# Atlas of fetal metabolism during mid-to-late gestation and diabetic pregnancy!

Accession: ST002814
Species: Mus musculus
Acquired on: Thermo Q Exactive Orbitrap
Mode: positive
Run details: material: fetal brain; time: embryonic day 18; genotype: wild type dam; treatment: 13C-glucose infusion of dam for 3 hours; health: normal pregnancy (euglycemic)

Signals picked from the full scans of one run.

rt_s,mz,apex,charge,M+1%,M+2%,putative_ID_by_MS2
457,147.0523,3.3e5,-,-,-,
457,152.0929,3.0e5,-,-,-,
457,160.1078,2.6e5,-,-,-,
460,104.0709,1.9e7,1,1,5,
460,156.0766,3.6e6,-,-,-,C6H9N3O2 [M+H]+
460,132.0575,2.5e6,-,-,-,
460,146.0922,1.3e6,-,-,-,
460,86.0605,8.6e5,-,-,-,
460,278.1242,5.4e5,1,13,-,
463,446.1857,1.1e6,1,19,-,
463,147.0962,6.1e5,-,-,-,
463,88.0478,4.8e5,-,-,-,
463,433.1047,2.7e5,-,-,-,
467,105.0742,9.9e6,-,-,-,
467,86.0605,2.6e6,-,-,-,
467,104.0982,3.4e5,-,-,-,
467,88.0672,3.1e5,-,-,-,
467,104.0739,2.8e5,-,-,-,
469,104.0709,5.3e7,1,0,15,
469,308.0903,1.2e7,1,11,4,
469,87.0445,3.0e6,-,-,-,
469,107.0809,1.6e6,1,16,-,
469,330.0722,2.3e5,-,-,-,
469,207.1338,2.0e5,-,-,-,
472,315.1576,1.4e6,1,23,16,
472,186.0770,9.4e5,-,-,-,
472,104.0996,7.5e5,-,-,-,
472,104.0818,7.0e5,-,-,-,
472,190.0706,5.2e5,-,-,-,
472,87.0639,4.5e5,-,-,-,
472,89.0512,4.4e5,-,-,-,
472,104.0745,4.1e5,-,-,-,
472,104.0680,3.8e5,1,11,27,
472,288.0742,3.2e5,1,25,-,
472,104.0564,2.5e5,-,-,-,
472,104.0857,2.0e5,-,-,-,
475,216.0628,5.8e6,1,5,1,
475,491.1562,8.6e5,1,21,-,
475,104.0424,6.3e5,-,-,-,
475,104.0672,3.3e5,1,12,31,
478,184.0056,2.5e6,1,5,-,
478,399.1282,1.5e6,1,11,-,
478,106.0501,1.4e6,1,9,-,
478,184.0807,1.2e6,-,-,-,
478,184.1365,8.2e5,-,-,-,
478,118.0610,6.8e5,-,-,-,
478,104.0594,5.6e5,1,13,18,
478,184.0521,4.5e5,-,-,-,
478,315.1428,4.0e5,-,-,-,
478,148.0401,3.7e5,-,-,-,
478,148.0118,3.0e5,-,-,-,
478,158.0440,2.8e5,-,-,-,
478,175.0712,2.3e5,-,-,-,
481,184.0730,3.3e8,1,6,1,C5H15NO4P+
481,148.0602,3.2e7,-,-,-,glutamic acid; C5H9NO4 [M+H]+
481,367.1386,2.4e7,1,11,2,C10H29N2O8P2+
481,149.0637,1.0e7,-,-,-,
481,150.0670,8.3e6,-,-,-,
481,130.0498,2.3e6,-,-,-,
481,151.0703,2.0e6,-,-,-,
481,185.0705,1.1e6,-,-,-,
481,76.0399,9.9e5,1,6,-,
481,98.9839,2.8e5,-,-,-,
481,102.0553,2.6e5,-,-,-,
481,339.1072,2.1e5,-,-,-,
484,184.0698,4.1e6,-,-,-,
484,184.1397,3.6e6,1,5,-,
484,184.1023,2.8e6,1,5,-,
484,184.0661,2.0e6,-,-,-,
484,395.1603,8.2e5,1,17,-,
484,184.1055,7.2e5,-,-,-,
484,184.0960,6.4e5,-,-,-,
484,152.0737,6.0e5,1,14,-,
484,184.0371,5.7e5,-,-,-,
484,427.1053,5.2e5,-,-,-,
484,148.1082,3.9e5,-,-,-,
484,148.0416,3.3e5,-,-,-,
484,124.9994,3.2e5,-,-,-,
487,184.0987,2.6e6,1,6,-,
487,359.1680,3.2e5,1,23,-,
487,164.0735,1.9e5,-,-,-,
490,399.1436,2.4e6,1,18,5,S-adenosyl-L-methionine; C15H22N6O5S [M+H]+
490,184.0085,2.2e6,-,-,-,
490,184.1080,7.4e5,-,-,-,
490,301.1265,4.4e5,-,-,-,
490,148.0137,2.2e5,-,-,-,
493,176.0553,2.0e7,1,7,2,
493,176.1028,6.5e6,1,12,4,
493,118.0612,4.9e6,1,4,-,C3H8N3O2+
493,158.0446,2.4e6,1,8,-,
493,159.0762,1.0e6,1,13,4,C6H11N2O3+
493,381.1024,4.1e5,1,11,-,
493,184.0891,3.9e5,-,-,-,
493,88.0398,1.9e5,-,-,-,
496,134.0447,7.0e6,1,18,9,
496,262.0501,2.7e6,-,-,-,
496,162.0759,1.1e6,1,7,-,
496,206.0550,6.1e5,-,-,-,
496,198.0369,5.1e5,-,-,-,
503,489.1137,1.1e6,1,16,4,Citicoline; C14H26N4O11P2 [M+H]+
